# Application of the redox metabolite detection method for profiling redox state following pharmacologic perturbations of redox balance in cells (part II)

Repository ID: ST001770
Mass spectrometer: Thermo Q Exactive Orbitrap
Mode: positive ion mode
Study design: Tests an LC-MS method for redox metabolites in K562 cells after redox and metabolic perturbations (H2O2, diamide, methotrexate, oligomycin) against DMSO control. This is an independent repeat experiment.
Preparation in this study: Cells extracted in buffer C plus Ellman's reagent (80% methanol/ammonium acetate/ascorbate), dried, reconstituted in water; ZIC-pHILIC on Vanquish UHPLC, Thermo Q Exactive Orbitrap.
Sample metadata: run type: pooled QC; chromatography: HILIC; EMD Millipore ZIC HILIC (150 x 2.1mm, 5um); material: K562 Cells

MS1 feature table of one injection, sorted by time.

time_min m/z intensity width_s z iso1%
3.04 163.075 1.3e5 82 - -
3.04 233.915 1.3e5 11 - -
3.04 474.379 1.2e5 106 - -
3.04 708.512 1.2e5 54 - -
3.04 165.113 1.2e5 128 - -
3.04 172.170 1.0e5 136 - -
3.04 482.405 1.0e5 9 - -
3.04 103.956 1.0e5 39 - -
3.04 417.021 9.9e4 11 - -
3.04 261.242 9.9e4 111 - -
3.04 263.096 9.7e4 13 - -
3.04 98.071 9.2e4 119 - -
3.04 438.378 9.0e4 97 - -
3.04 200.968 8.7e4 22 - -
3.04 86.060 8.7e4 30 - -
3.04 172.097 8.4e4 22 - -
3.04 758.219 8.1e4 9 - -
3.04 342.300 7.6e4 37 - -
3.04 471.105 7.4e4 22 - -
3.04 188.948 7.3e4 22 - -
3.04 156.077 7.3e4 60 - -
3.04 155.107 7.0e4 17 - -
3.04 400.243 6.6e4 13 - -
3.04 205.145 5.9e4 13 - -
3.04 182.129 5.9e4 11 - -
3.04 360.310 5.7e4 20 - -
3.04 177.091 5.6e4 15 - -
3.04 211.169 5.4e4 15 - -
3.08 360.362 1.5e5 223 - -
3.08 308.952 1.2e5 57 - -
3.08 171.186 1.2e5 43 - -
3.08 285.181 9.3e4 58 - -
3.08 97.991 8.7e4 45 - -
3.08 166.097 8.6e4 65 - -
3.08 213.160 7.7e4 65 - -
3.08 131.118 7.5e4 24 - -
3.08 476.395 7.3e4 54 - -
3.08 312.228 7.1e4 43 - -
3.08 141.102 6.8e4 43 - -
3.08 492.405 6.5e4 39 - -
3.08 180.113 6.3e4 9 - -
3.08 139.112 6.3e4 26 - -
3.08 262.165 5.8e4 22 - -
3.08 154.134 5.1e4 24 - -
3.08 308.206 4.2e4 11 - -
3.11 144.927 1.5e5 78 - -
3.11 123.040 9.4e4 50 - -
3.11 193.095 8.1e4 46 - -
3.11 203.183 7.8e4 63 - -
3.11 232.155 6.8e4 20 - -
3.11 332.999 6.5e4 95 - -
3.11 300.169 6.4e4 58 - -
3.11 128.107 6.0e4 41 - -
3.11 344.228 5.9e4 20 - -
3.11 252.109 5.7e4 17 - -
3.11 156.150 5.6e4 9 - -
3.11 245.150 5.6e4 20 - -
3.11 332.279 5.5e4 9 - -
3.11 153.102 5.3e4 43 - -
3.11 149.060 5.1e4 15 - -
3.11 446.347 4.8e4 17 - -
3.15 140.082 9.5e4 67 - -
3.15 399.027 8.1e4 13 - -
3.15 151.112 6.6e4 54 - -
3.15 130.086 6.1e4 9 - -
3.15 283.175 3.9e4 11 - -
3.19 505.981 1.3e5 20 - -
3.19 112.076 7.7e4 54 - -
3.19 89.060 6.1e4 58 - -
3.19 272.138 5.4e4 15 - -
3.19 482.905 4.8e4 13 - -
3.19 156.138 4.7e4 17 - -
3.19 236.222 4.0e4 9 - -
3.19 212.085 3.8e4 9 - -
3.22 204.124 8.1e4 109 - -
3.22 207.159 6.8e4 65 - -
3.22 244.155 5.1e4 20 - -
3.22 210.028 4.9e4 24 - -
3.26 143.040 8.2e4 50 - -
3.26 188.176 6.2e4 24 - -
3.26 284.206 4.9e4 13 - -
3.26 735.571 3.7e4 13 - -
3.26 136.112 3.5e4 9 - -
3.29 383.217 5.4e4 13 - -
3.29 238.180 5.0e4 26 - -
3.29 164.118 4.8e4 9 - -
3.33 149.117 6.9e4 50 - -
3.33 141.066 4.5e4 15 - -
3.33 139.988 4.0e4 15 - -
3.37 212.212 4.3e4 11 - -
3.37 212.164 4.1e4 22 - -
3.37 155.082 3.7e4 11 - -
3.40 228.123 8.2e4 54 - -
3.40 100.076 6.2e4 60 - -
3.40 172.133 4.9e4 22 - -
3.40 170.129 4.5e4 11 - -
3.44 218.139 6.6e4 67 - -
3.44 561.474 5.9e4 24 - -
3.44 230.140 5.2e4 22 - -
3.44 110.071 4.6e4 15 - -
3.44 415.042 4.5e4 17 - -
3.44 344.316 4.1e4 11 - -
3.48 494.897 1.2e5 22 - -
3.48 234.185 7.1e4 45 - -
3.48 474.910 6.7e4 22 - -
3.48 260.150 6.5e4 22 - -
3.48 194.129 6.1e4 35 - -
3.48 205.145 5.6e4 22 - -
3.48 204.087 5.5e4 13 - -
3.48 209.139 5.4e4 32 - -
3.48 220.119 4.8e4 26 - -
3.48 253.179 4.5e4 9 - -
3.48 164.118 4.2e4 11 - -
3.48 157.097 4.1e4 24 - -
3.48 410.186 4.1e4 9 - -
3.48 384.403 4.1e4 13 - -
3.48 161.107 3.6e4 13 - -
3.51 137.046 1.4e5 17 - -
3.51 375.098 1.0e5 22 - -
3.51 309.126 9.4e4 17 - -
3.51 121.040 9.3e4 33 - -
3.51 304.248 8.7e4 56 - -
3.51 488.889 8.4e4 19 - -
3.51 180.113 6.7e4 41 - -
3.51 160.043 5.8e4 28 - -
3.51 216.124 5.5e4 13 - -
3.51 280.162 5.4e4 17 - -
3.51 114.111 5.2e4 9 - -
3.51 153.091 5.2e4 15 - -
3.51 814.631 4.8e4 19 - -
3.51 202.108 4.4e4 13 - -
3.51 197.154 4.1e4 9 - -
3.51 169.097 3.9e4 11 - -
3.55 139.050 1.1e5 48 - -
3.55 492.454 6.6e4 100 - -
3.55 139.087 6.3e4 9 - -
3.55 468.299 5.8e4 22 - -
3.55 125.084 5.6e4 11 - -
3.55 465.376 5.3e4 35 - -
3.58 445.952 1.6e5 17 - -
3.58 377.145 1.4e5 17 - -
3.58 922.841 1.0e5 15 - -
3.58 273.253 8.3e4 91 - -
3.58 113.071 8.2e4 24 - -
3.58 712.608 6.8e4 32 - -
3.58 517.052 5.4e4 13 - -
3.58 225.196 5.2e4 41 - -
3.58 206.140 4.8e4 22 - -
3.58 352.321 4.5e4 11 - -
3.62 599.057 1.5e5 19 - -
3.62 257.152 1.3e5 28 - -
3.62 241.154 1.2e5 112 - -
3.62 118.123 1.1e5 19 - -
3.62 513.357 1.1e5 26 - -
3.62 449.969 1.0e5 17 - -
3.62 916.832 9.2e4 13 - -
3.62 502.041 8.0e4 19 - -
3.62 873.921 7.9e4 11 - -
3.62 234.134 7.1e4 56 - -
3.62 137.107 6.8e4 52 - -
3.62 283.103 6.8e4 19 - -
3.62 140.118 6.8e4 22 - -
3.62 894.849 6.7e4 13 - -
3.62 134.060 6.5e4 9 - -
3.62 429.279 6.5e4 52 - -
3.62 394.353 6.3e4 60 - -
3.62 758.221 6.3e4 15 1 74
3.62 113.964 6.1e4 17 - -
3.62 154.086 6.1e4 34 - -
3.62 265.179 6.0e4 32 - -
3.62 336.326 5.8e4 17 - -
3.62 262.165 5.7e4 26 - -
3.62 142.086 5.6e4 28 - -
3.62 365.207 5.5e4 15 - -
3.62 491.947 5.3e4 13 - -
3.62 738.623 5.2e4 9 - -
3.62 152.082 4.7e4 13 - -
3.62 130.086 4.6e4 11 - -
3.62 200.184 4.5e4 15 - -
3.62 123.117 4.3e4 28 - -
3.62 308.206 4.0e4 4 - -
3.65 150.112 1.3e5 24 - -
3.65 168.113 8.9e4 69 - -
3.65 194.140 8.5e4 56 - -
3.65 219.195 8.0e4 56 - -
3.65 282.221 6.5e4 86 - -
3.65 685.096 6.5e4 15 - -
3.65 141.091 6.4e4 13 - -
3.65 250.188 6.3e4 41 - -
3.65 179.129 6.0e4 45 - -
3.65 611.184 5.4e4 9 - -
3.65 91.054 5.3e4 15 - -
3.65 237.170 5.2e4 37 - -
3.65 101.060 4.6e4 15 - -
3.65 212.164 4.4e4 17 - -
3.65 111.055 4.3e4 15 - -
3.69 151.061 8.5e4 13 - -
3.69 152.128 6.1e4 48 - -
3.69 308.279 3.1e4 4 - -
3.73 147.092 9.3e4 58 - -
3.73 415.211 8.6e4 15 - -
3.73 143.081 7.9e4 13 - -
3.73 253.179 5.4e4 9 - -
3.73 230.140 4.9e4 19 - -
3.73 284.206 4.9e4 13 - -
3.73 154.134 4.9e4 11 - -
3.76 468.903 1.6e5 22 - -
3.76 286.212 8.4e4 13 - -
3.76 131.118 5.8e4 28 - -
3.76 172.133 5.7e4 21 - -
3.76 226.159 4.7e4 13 - -
3.76 170.129 4.3e4 15 - -
3.76 242.284 3.9e4 11 - -
3.80 852.887 1.5e5 9 - -
3.80 488.358 1.2e5 121 - -
3.80 344.227 7.0e4 28 - -
3.80 272.138 5.0e4 21 - -
3.80 357.283 4.7e4 9 - -
3.83 335.085 7.8e4 15 - -
3.83 174.128 6.6e4 32 - -
3.83 209.013 4.2e4 15 - -
3.87 496.938 7.9e4 11 - -
3.87 136.062 5.6e4 9 - -
3.87 139.087 4.4e4 15 - -
3.90 240.142 1.5e5 356 - -
3.90 459.974 1.4e5 51 - -
3.90 874.898 8.0e4 9 - -
3.90 526.431 7.2e4 21 - -
3.90 90.091 5.9e4 11 - -
3.90 90.658 5.2e4 9 - -
3.94 383.217 1.1e5 28 - -
3.94 400.243 7.5e4 26 - -
3.94 193.134 7.4e4 93 - -
3.94 197.128 7.0e4 17 - -
3.94 90.658 6.5e4 19 - -
3.94 260.149 5.8e4 17 - -
3.94 759.220 5.6e4 15 - -
3.94 336.326 5.5e4 11 - -
3.94 204.087 4.9e4 11 - -
3.94 371.314 4.3e4 9 - -
3.98 475.953 1.6e5 19 - -
3.98 418.931 1.3e5 17 - -
3.98 447.347 1.1e5 19 - -
3.98 154.990 8.0e4 75 - -
3.98 113.964 7.6e4 28 - -
3.98 214.099 6.9e4 36 - -
3.98 135.080 4.1e4 9 - -
3.98 198.112 3.3e4 9 - -
4.01 418.938 1.2e5 17 - -
4.01 242.222 1.1e5 51 - -
4.01 184.006 9.6e4 17 - -
4.01 758.220 8.7e4 110 - -
4.01 184.073 5.5e4 19 - -
4.01 181.108 5.2e4 17 - -
4.05 664.461 9.6e4 75 - -
4.05 332.005 7.6e4 62 - -
4.08 350.986 9.8e4 19 - -
4.08 137.046 9.6e4 13 - -
4.08 164.970 7.7e4 17 - -
4.12 576.410 1.5e5 145 - -
4.12 869.944 8.5e4 13 - -
4.12 350.326 7.7e4 13 - -
4.12 167.107 4.9e4 17 - -
4.12 100.076 4.7e4 13 - -
4.15 421.335 1.6e5 352 - -
4.15 89.997 1.3e5 17 - -
4.15 89.995 1.0e5 19 - -
4.15 532.439 9.8e4 184 - -
4.15 482.405 9.6e4 134 - -
4.15 168.011 9.6e4 19 - -
4.15 415.160 9.5e4 8 - -
4.15 412.862 7.0e4 8 - -
4.15 90.658 6.3e4 19 - -
4.22 164.970 9.6e4 11 - -
4.22 364.989 9.5e4 9 - -
4.22 538.163 6.3e4 82 - -
4.22 365.206 5.6e4 28 - -
4.26 418.938 1.2e5 11 - -
4.26 194.997 8.7e4 67 - -
4.26 403.305 8.1e4 11 - -
4.26 492.985 7.3e4 9 - -
4.26 87.092 6.7e4 30 - -
4.26 130.050 6.1e4 24 - -
4.29 90.055 1.1e5 17 - -
4.29 830.901 1.0e5 38 - -
4.29 154.086 6.8e4 34 - -
4.29 126.091 6.5e4 24 - -
4.29 319.020 6.0e4 11 - -
4.29 225.196 5.7e4 80 - -
4.29 238.180 5.1e4 13 - -
4.29 570.456 4.9e4 11 - -
4.33 418.931 1.6e5 13 - -
4.33 235.169 1.1e5 415 - -
4.33 140.126 1.0e5 80 - -
4.33 115.964 9.2e4 23 - -
4.33 344.227 9.1e4 9 - -
4.33 246.114 8.1e4 11 - -
4.33 290.123 8.0e4 17 - -
4.33 874.898 7.8e4 11 - -
4.33 142.086 7.4e4 67 - -
4.33 333.334 7.3e4 106 - -
4.33 152.128 6.2e4 262 - -
4.33 734.567 6.2e4 19 - -
4.33 114.111 5.6e4 15 - -
4.33 328.138 5.6e4 9 - -
4.33 174.112 5.2e4 9 - -
4.33 219.124 4.6e4 11 - -
4.33 183.102 4.1e4 13 - -
4.37 220.103 1.3e5 13 - -
4.37 300.201 1.1e5 150 - -
4.37 496.938 9.8e4 19 - -
4.37 293.207 9.2e4 13 - -
4.37 537.166 9.1e4 264 - -
4.37 98.024 9.0e4 11 - -
4.37 426.205 8.8e4 13 - -
4.37 140.082 8.7e4 222 - -
4.37 220.205 7.7e4 13 - -
4.37 444.332 7.5e4 209 - -
4.37 127.087 7.2e4 220 - -
4.37 394.353 7.1e4 106 - -
4.37 256.175 7.0e4 39 - -
4.37 142.123 6.7e4 266 - -
4.37 357.282 6.4e4 32 - -
4.37 157.097 5.8e4 45 - -
4.37 369.149 5.4e4 11 - -
4.37 298.114 5.2e4 9 - -
4.37 131.118 5.1e4 39 - -
4.37 310.310 4.3e4 13 - -
4.37 250.188 4.3e4 9 - -
4.37 198.124 3.9e4 11 - -
4.40 175.119 9.1e4 15 - -
4.40 138.066 8.3e4 26 - -
4.40 353.139 8.2e4 13 - -
4.40 195.088 7.5e4 214 - -
4.40 152.057 7.1e4 9 - -
4.40 128.082 6.4e4 93 - -
4.40 169.122 5.2e4 9 - -
4.40 252.123 4.8e4 19 - -
4.40 209.013 4.5e4 9 - -
4.40 125.036 4.4e4 24 - -
4.40 212.143 4.1e4 9 - -
4.44 267.077 1.1e5 13 - -
4.44 474.009 9.5e4 28 - -
4.44 91.054 9.0e4 51 - -
4.44 97.076 5.3e4 9 - -
4.47 839.914 9.4e4 26 - -
4.47 449.366 8.8e4 84 - -
4.47 180.077 7.5e4 17 - -
4.47 149.082 5.8e4 9 - -
4.47 192.138 5.0e4 45 - -
4.47 492.404 4.6e4 17 - -
4.47 121.040 4.5e4 9 - -
4.47 291.156 4.4e4 9 - -
4.47 129.102 3.7e4 11 - -
4.51 398.977 1.2e5 21 - -
4.51 183.149 6.9e4 170 - -
4.51 286.212 6.2e4 142 - -
4.51 391.072 5.2e4 9 - -
4.51 117.091 4.9e4 32 - -
4.54 466.175 1.6e5 13 - -
4.54 115.063 1.1e5 13 - -
4.54 215.139 1.0e5 26 - -
4.54 166.072 1.0e5 24 - -
4.54 532.020 9.8e4 11 - -
4.54 147.092 9.8e4 89 - -
4.54 257.152 9.4e4 15 - -
4.54 632.044 9.0e4 28 - -
4.54 112.076 7.8e4 69 - -
4.54 312.228 6.6e4 15 - -
4.54 207.159 6.6e4 176 - -
4.54 314.146 6.5e4 24 - -
4.54 149.013 6.4e4 32 - -
4.54 854.886 5.9e4 11 - -
4.54 167.107 5.8e4 11 - -
4.54 140.107 5.7e4 36 - -
4.54 853.891 5.6e4 24 - -
4.54 360.310 5.1e4 24 - -
4.54 300.169 5.0e4 32 - -
4.54 332.279 4.4e4 9 - -
4.54 471.105 4.3e4 9 - -
4.58 334.113 1.1e5 17 - -
4.58 325.154 8.2e4 9 - -
4.58 136.048 8.1e4 11 - -
4.58 143.081 7.2e4 22 - -
4.58 344.228 7.1e4 120 - -
4.58 227.139 6.9e4 67 - -
4.58 212.143 6.7e4 19 - -
4.58 114.070 6.7e4 9 - -
4.58 113.964 5.2e4 9 - -
4.58 123.117 4.5e4 17 - -
4.58 415.042 4.2e4 9 - -
4.62 125.071 1.3e5 150 - -
4.62 122.071 1.2e5 148 - -
4.62 155.107 6.4e4 322 - -
4.62 137.107 6.4e4 67 - -
4.62 74.098 5.9e4 19 - -
4.62 211.169 5.9e4 19 - -
4.62 318.154 5.6e4 9 - -
4.62 759.222 4.5e4 22 - -
4.62 139.112 4.3e4 11 - -
